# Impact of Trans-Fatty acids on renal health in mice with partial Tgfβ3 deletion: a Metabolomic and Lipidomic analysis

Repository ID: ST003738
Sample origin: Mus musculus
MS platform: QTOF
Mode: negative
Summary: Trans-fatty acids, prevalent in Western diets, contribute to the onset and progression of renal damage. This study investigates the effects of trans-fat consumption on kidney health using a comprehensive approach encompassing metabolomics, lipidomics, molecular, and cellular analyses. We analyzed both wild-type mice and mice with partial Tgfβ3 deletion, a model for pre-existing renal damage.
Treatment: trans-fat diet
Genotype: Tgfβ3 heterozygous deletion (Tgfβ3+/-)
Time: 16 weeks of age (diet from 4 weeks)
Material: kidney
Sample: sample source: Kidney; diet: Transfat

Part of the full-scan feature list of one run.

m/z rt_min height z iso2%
290.873 0.77 2.8e3 - -
410.099 0.77 2.6e3 - -
223.847 0.77 2.3e3 - -
217.883 0.77 2.3e3 - -
347.991 0.77 2.2e3 - -
187.007 0.77 2.1e3 - -
436.007 0.77 2.1e3 - -
450.138 0.77 2.0e3 - -
151.896 0.77 1.9e3 - -
385.138 0.77 1.8e3 - -
696.171 0.77 1.8e3 - -
145.862 0.77 1.5e3 - -
247.063 0.77 1.5e3 - -
411.106 0.77 1.5e3 - -
292.871 0.77 1.2e3 - -
338.109 0.77 1.2e3 - -
332.994 0.77 1.0e3 - -
497.027 0.77 1.0e3 - -
275.907 0.78 3.2e3 - -
231.878 0.78 3.2e3 - -
288.876 0.78 2.8e3 - -
202.878 0.78 2.7e3 - -
389.129 0.78 2.6e3 - -
189.869 0.78 2.6e3 - -
146.983 0.78 2.6e3 - -
344.111 0.78 2.4e3 - -
345.863 0.78 2.4e3 - -
242.982 0.78 2.3e3 - -
200.863 0.78 2.3e3 - -
617.173 0.78 2.2e3 - -
107.050 0.78 2.2e3 - -
397.903 0.78 2.0e3 - -
114.025 0.78 2.0e3 - -
202.858 0.78 2.0e3 - -
347.860 0.78 1.9e3 - -
156.892 0.78 1.9e3 - -
227.903 0.78 1.8e3 - -
372.106 0.78 1.6e3 - -
399.901 0.78 1.4e3 - -
243.898 0.78 1.4e3 - -
